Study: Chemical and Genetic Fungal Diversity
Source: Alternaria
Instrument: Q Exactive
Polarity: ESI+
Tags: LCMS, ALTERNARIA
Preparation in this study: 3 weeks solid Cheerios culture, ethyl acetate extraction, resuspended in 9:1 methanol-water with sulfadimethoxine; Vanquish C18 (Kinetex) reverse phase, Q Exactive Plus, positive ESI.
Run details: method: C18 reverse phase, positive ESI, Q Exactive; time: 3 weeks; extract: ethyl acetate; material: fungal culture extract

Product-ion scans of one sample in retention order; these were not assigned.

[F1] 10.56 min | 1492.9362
236.0878	214
380.2178	240
412.1551	397
484.2125	498
502.2235	265
525.2368	200
769.3839	177
841.4420	248
891.4553	165
912.4911	311
934.4706	231
1212.6990	999
1213.6973	314
1492.9348	626

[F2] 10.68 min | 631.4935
57.0701	45
306.1254	40
362.1867	201
418.2490	506
419.2521	81
474.3117	999
475.3146	230
530.3743	328
531.3786	64
586.4370	263
587.4391	69
631.4899	98

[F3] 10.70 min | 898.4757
398.1402	530
412.1568	481
470.1973	582
484.2133	498
487.2003	320
488.2074	396
501.2171	335
502.2234	373
683.2954	270
755.3683	192
827.4261	848
828.4294	264
855.4567	304
898.4753	999

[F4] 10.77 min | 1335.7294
163.0236	96
236.0891	190
380.2187	188
412.1564	238
484.2137	301
502.2238	160
525.2374	130
769.3879	94
841.4391	133
907.4514	90
912.4940	91
935.4816	282
936.4811	109
1335.7336	999

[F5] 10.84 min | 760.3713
86.0962	79
184.0730	999
214.1068	44
334.1092	65
433.2150	54
529.1976	195
545.1928	68
570.2245	46
671.3121	185
672.3176	48
689.3219	140
690.3239	42
712.3380	49
760.3704	452

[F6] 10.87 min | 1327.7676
398.1401	192
412.1561	382
470.1971	228
484.2134	490
488.2078	178
501.2166	219
502.2236	321
525.2402	227
755.3672	161
827.4264	384
841.4393	214
898.4748	999
899.4777	197
912.4908	496

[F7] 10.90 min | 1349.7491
398.1402	96
412.1561	194
430.1676	63
470.1974	112
484.2130	239
488.2080	71
502.2236	143
525.2398	96
683.2958	63
755.3674	70
827.4265	112
898.4749	109
912.4911	65
1349.7494	999

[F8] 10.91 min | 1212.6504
236.0887	493
380.2184	405
434.2661	181
524.2054	188
529.1978	370
671.3127	492
672.3151	295
689.3196	246
690.3245	205
760.3708	776
761.3730	441
935.4803	548
936.4827	469
1212.6450	999

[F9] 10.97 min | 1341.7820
412.1555	569
430.1658	170
465.1303	151
484.2127	624
501.2166	173
502.2233	406
525.2396	330
607.2436	135
697.3109	234
769.3824	365
841.4398	675
842.4437	165
912.4906	999
913.4930	250

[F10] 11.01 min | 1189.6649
433.2141	42
483.2075	45
518.2079	49
529.1974	196
545.1923	80
671.3126	278
672.3170	61
689.3204	234
690.3272	42
712.3391	70
742.3605	207
760.3704	999
761.3738	220

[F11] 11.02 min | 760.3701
86.0962	106
184.0730	999
214.1070	59
334.1090	85
433.2135	64
529.1978	240
545.1931	89
570.2271	56
671.3121	193
672.3140	52
689.3217	182
690.3229	55
712.3427	48
760.3708	563

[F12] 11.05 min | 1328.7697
412.1560	416
470.1967	270
484.2129	502
488.2068	203
501.2165	276
502.2225	429
525.2395	268
827.4256	445
828.4296	340
841.4402	248
898.4750	999
899.4777	793
912.4913	631
913.4940	441

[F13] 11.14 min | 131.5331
78.9987	49
86.0961	103
87.0039	124
88.0039	628
89.0018	98
97.0093	444
98.0070	102
100.0131	56
110.0196	70
111.0199	999
112.0176	265
113.9634	49
115.9636	186
120.0252	64

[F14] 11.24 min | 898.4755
398.1403	474
412.1571	454
470.1972	526
484.2131	531
487.1996	298
488.2071	384
501.2163	325
502.2235	383
525.2404	290
683.2968	314
827.4259	848
828.4291	310
855.4543	320
898.4756	999

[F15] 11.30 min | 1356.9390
383.1398	111
439.2020	346
440.2061	50
495.2645	999
496.2676	107
551.3271	556
552.3299	106
607.3899	488
608.3917	90
663.4521	654
664.4536	104

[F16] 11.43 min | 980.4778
410.1374	201
412.1559	877
430.1677	206
484.2129	999
501.2163	292
502.2227	582
525.2395	450
697.3115	262
769.3825	229
841.4410	476
869.4663	175
912.4914	965
913.4920	267
980.4764	284

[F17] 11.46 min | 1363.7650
412.1554	248
430.1658	84
484.2126	296
485.2180	52
501.2159	82
502.2231	231
525.2393	107
697.3105	94
769.3828	109
841.4395	180
869.4716	78
912.4905	195
935.4802	58
1363.7645	999

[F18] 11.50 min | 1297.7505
412.1555	469
483.2055	165
484.2136	549
501.2157	248
502.2232	388
525.2402	273
596.2532	164
609.2967	251
697.3081	159
841.4395	404
868.4667	216
869.4714	155
912.4905	999
913.4950	242

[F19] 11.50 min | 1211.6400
236.0885	204
380.2200	155
434.2659	102
524.2070	90
529.1981	167
671.3123	274
689.3205	165
760.3699	536
761.3754	115
800.3642	71
917.4730	69
935.4810	354
936.4800	97
1211.6425	999

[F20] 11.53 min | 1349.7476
236.0889	49
398.1393	62
412.1557	160
470.1963	70
484.2135	185
488.2091	52
502.2238	110
525.2387	80
755.3660	60
827.4254	100
841.4384	64
855.4650	47
898.4753	98
1349.7489	999

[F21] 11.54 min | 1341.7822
410.1389	86
412.1553	365
430.1659	126
484.2125	442
501.2156	195
502.2229	266
525.2391	170
697.3104	108
769.3827	111
841.4396	361
869.4716	120
894.4796	102
912.4903	999
913.4930	230

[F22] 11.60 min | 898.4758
398.1400	636
412.1569	589
470.1977	701
484.2134	636
487.2003	326
488.2074	422
501.2168	302
502.2234	429
511.2242	327
525.2396	294
683.2944	315
827.4258	903
855.4561	319
898.4750	999

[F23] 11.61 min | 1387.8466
410.1393	55
412.1566	396
430.1657	138
484.2116	403
485.2178	106
501.2134	99
502.2220	228
525.2397	167
841.4406	328
842.4432	163
869.4641	103
912.4920	999
913.4932	760
914.4932	127

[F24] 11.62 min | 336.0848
81.0701	46
95.0852	80
187.9849	53
229.9589	999
233.9907	134
238.9952	374
257.0050	56
257.0798	65
280.0209	136
295.0581	205
313.0686	361
336.0841	376

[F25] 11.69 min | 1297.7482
412.1557	369
483.2049	145
484.2126	442
501.2155	194
502.2233	290
525.2398	200
596.2524	171
609.2963	186
797.4139	121
841.4391	346
868.4634	183
894.4785	134
912.4905	999
913.4927	209

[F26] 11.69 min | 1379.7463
412.1553	150
430.1649	64
484.2117	195
501.2163	73
502.2238	154
525.2388	105
697.3083	70
769.3848	70
841.4395	201
869.4691	74
912.4905	377
913.4959	90
951.4558	65
1379.7395	999

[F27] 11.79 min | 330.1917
109.1008	80
116.1070	84
131.8561	55
226.8357	63
252.0252	73
330.1965	999

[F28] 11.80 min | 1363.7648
412.1555	272
430.1660	89
465.1304	57
484.2127	335
501.2161	87
502.2232	244
525.2396	100
697.3105	99
769.3828	119
841.4398	188
869.4722	78
912.4905	183
935.4803	63
1363.7646	999

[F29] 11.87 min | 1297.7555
412.1562	421
484.2131	531
485.2188	180
501.2165	261
502.2230	385
525.2403	262
609.2969	217
841.4380	371
842.4432	253
868.4636	211
869.4721	247
894.4797	176
912.4905	999
913.4937	752

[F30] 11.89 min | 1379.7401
412.1555	247
430.1670	97
484.2131	301
501.2159	85
502.2232	196
525.2384	137
697.3115	111
769.3834	91
841.4401	218
869.4700	66
912.4902	368
913.4969	96
951.4519	82
1379.7408	999

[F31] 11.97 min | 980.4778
306.2781	202
410.1408	226
412.1559	841
430.1661	288
484.2130	978
501.2155	245
502.2236	608
525.2393	404
697.3092	203
769.3841	228
841.4399	487
912.4913	999
913.4939	204
980.4823	231

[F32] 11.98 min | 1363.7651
410.1389	63
412.1555	302
430.1661	101
484.2127	349
501.2161	90
502.2233	250
525.2396	101
697.3107	89
769.3829	108
841.4400	184
869.4716	75
912.4907	209
935.4800	59
1363.7648	999

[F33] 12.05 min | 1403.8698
347.0935	54
509.1461	63
519.2917	41
521.3069	35
567.1876	58
799.5298	22
843.3936	105
844.3965	36
845.4089	190
846.4124	30
1079.7686	18
1123.6349	181
1124.6356	45
1403.8796	999

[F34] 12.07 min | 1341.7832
412.1556	328
430.1662	125
484.2127	415
501.2158	200
502.2231	275
525.2392	166
697.3107	123
769.3831	126
841.4399	381
842.4427	81
869.4719	124
894.4797	105
912.4907	999
913.4935	206

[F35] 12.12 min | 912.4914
410.1398	266
412.1558	942
430.1663	301
484.2130	999
485.2180	183
501.2163	376
502.2234	717
525.2398	205
697.3110	173
769.3829	167
841.4406	537
842.4439	196
869.4721	177
912.4912	624

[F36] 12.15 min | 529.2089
185.1324	147
274.0648	140
341.0921	305
412.1561	999
413.1577	160
426.1356	276
430.1660	150
440.1854	141
444.1438	157
453.1847	238
458.1593	557
471.1703	165
483.2045	209
529.2103	230

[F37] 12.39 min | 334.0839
158.9735	138
176.9841	66
252.0303	91
269.0100	113
270.0157	43
270.0414	870
271.0439	68
288.0520	922
289.0551	66
293.0574	999
294.0602	93
311.0679	249
334.0839	185
